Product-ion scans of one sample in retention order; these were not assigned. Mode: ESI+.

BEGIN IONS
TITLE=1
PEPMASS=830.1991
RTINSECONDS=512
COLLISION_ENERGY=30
184.0734 999
END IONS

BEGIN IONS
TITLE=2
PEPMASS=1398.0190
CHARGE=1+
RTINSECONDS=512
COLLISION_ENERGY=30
184.0525 45
184.0734 999
185.0773 69
831.5742 49
END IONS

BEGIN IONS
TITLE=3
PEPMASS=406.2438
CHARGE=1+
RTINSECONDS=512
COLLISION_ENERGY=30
54.7679 837
57.8795 742
78.4163 864
88.1123 999
125.8769 855
141.7846 749
END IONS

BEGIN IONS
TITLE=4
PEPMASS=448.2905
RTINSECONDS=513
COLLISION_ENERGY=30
57.7594 770
61.4572 710
88.1120 999
END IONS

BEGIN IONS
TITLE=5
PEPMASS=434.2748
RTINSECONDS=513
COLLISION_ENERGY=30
53.6613 779
143.6922 679
225.2835 663
341.1806 999
END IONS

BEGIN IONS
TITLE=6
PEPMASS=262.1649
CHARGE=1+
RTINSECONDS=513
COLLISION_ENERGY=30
127.0753 999
135.5573 743
185.5146 786
235.2629 854
END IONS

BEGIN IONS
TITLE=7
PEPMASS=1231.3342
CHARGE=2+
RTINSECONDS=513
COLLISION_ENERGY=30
173.6184 138
184.0732 999
445.9679 160
524.3168 189
605.3625 174
669.4841 309
683.2657 154
2156.7798 217
END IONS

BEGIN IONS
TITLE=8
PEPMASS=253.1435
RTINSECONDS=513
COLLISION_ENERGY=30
88.1485 732
89.0054 873
93.0181 999
218.9282 809
END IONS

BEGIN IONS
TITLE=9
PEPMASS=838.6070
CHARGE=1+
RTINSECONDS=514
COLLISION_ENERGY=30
184.0732 999
185.0759 35
780.5535 37
END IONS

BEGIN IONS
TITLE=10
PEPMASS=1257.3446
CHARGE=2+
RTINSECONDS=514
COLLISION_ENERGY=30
184.0741 999
308.2192 212
618.6476 237
669.4769 269
793.4794 376
1144.5533 276
1246.1398 332
END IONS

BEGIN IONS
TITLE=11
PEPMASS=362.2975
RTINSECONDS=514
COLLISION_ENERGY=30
99.0442 477
102.0913 999
123.1169 582
283.2661 306
340.3202 393
362.3014 414
END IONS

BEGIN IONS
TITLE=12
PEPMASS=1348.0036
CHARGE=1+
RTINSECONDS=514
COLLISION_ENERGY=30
184.0731 999
615.8280 32
649.6335 30
772.5909 31
776.9886 31
780.5562 87
END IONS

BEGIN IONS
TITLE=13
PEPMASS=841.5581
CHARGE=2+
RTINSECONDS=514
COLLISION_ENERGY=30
184.0731 999
185.0776 72
524.3057 73
669.4861 166
793.4724 50
804.9975 48
852.5530 74
END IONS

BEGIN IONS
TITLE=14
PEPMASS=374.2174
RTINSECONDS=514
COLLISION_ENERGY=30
74.0960 709
88.1115 999
273.2686 647
351.9745 661
END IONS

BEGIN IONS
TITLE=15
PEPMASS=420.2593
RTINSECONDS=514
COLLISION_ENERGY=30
51.6795 905
59.0606 999
66.4131 925
67.4631 880
END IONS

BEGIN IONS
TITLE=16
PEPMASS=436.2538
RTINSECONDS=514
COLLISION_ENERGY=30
149.0238 999
181.9892 343
354.2300 364
422.4174 377
END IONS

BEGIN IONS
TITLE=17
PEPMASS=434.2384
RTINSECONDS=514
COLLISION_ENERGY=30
59.9823 984
91.5899 821
96.1420 999
124.1908 912
END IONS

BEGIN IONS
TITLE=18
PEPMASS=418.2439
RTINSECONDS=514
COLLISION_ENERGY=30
88.1120 999
123.8970 608
124.9628 624
181.0098 681
181.8862 690
END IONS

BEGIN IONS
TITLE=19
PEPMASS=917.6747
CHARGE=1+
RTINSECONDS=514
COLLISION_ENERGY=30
136.8338 480
158.4464 443
184.0740 999
814.9880 472
END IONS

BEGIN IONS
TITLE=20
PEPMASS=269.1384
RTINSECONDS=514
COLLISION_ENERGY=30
52.6175 633
69.8747 729
123.0809 999
160.5484 727
168.9144 630
203.1420 673
216.4867 657
256.4714 677
END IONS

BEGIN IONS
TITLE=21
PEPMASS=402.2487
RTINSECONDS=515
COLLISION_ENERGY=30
79.9272 533
88.1121 878
102.1278 999
109.0644 670
160.1549 571
END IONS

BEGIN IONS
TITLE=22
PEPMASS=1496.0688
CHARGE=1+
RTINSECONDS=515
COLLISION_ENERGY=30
170.2584 48
184.0732 999
820.5781 50
END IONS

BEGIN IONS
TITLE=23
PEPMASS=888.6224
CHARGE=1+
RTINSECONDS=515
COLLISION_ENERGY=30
184.0732 999
830.5711 56
END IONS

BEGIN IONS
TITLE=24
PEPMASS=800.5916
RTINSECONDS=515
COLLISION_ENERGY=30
184.0733 999
742.5362 69
END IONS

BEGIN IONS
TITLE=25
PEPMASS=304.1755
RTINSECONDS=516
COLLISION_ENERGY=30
58.0464 869
71.7766 776
120.1745 999
221.8389 898
END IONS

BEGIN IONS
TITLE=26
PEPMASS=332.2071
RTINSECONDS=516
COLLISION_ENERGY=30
59.4652 951
60.0033 796
169.0858 999
173.3582 792
END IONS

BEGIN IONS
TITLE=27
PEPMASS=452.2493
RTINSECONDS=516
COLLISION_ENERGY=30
133.0859 999
239.1493 677
325.9918 604
329.3164 666
340.0928 737
435.3174 645
END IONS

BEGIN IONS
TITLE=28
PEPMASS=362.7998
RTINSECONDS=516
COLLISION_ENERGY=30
74.0272 450
74.0359 468
97.0650 508
99.0439 755
102.0908 999
123.1173 696
283.2644 487
340.3203 862
END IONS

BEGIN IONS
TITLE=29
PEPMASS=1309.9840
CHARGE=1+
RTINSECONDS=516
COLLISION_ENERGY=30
184.0526 42
184.0733 999
185.0776 41
375.6854 31
399.2495 33
669.4767 34
742.5377 48
743.5411 42
808.1052 32
END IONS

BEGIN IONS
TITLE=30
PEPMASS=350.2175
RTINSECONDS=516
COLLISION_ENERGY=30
104.9405 866
105.9260 831
118.0736 754
142.9914 999
END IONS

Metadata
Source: Caenorhabditis elegans
Mass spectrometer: Thermo Orbitrap ID-X Tribrid
This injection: medium: NGM plates with OP50, 51 mM NaCl; genotype: osm-8(dr170) ptr-23(dr180) double mutant; method: positive mode lipidomics, C18; time: day 1 adult; material: whole worms (day 1 adults); chromatography: Reversed phase; Thermo Accucore Vanquish C18+ UHPLC (100 x 2.1mm, 1.5um)
Data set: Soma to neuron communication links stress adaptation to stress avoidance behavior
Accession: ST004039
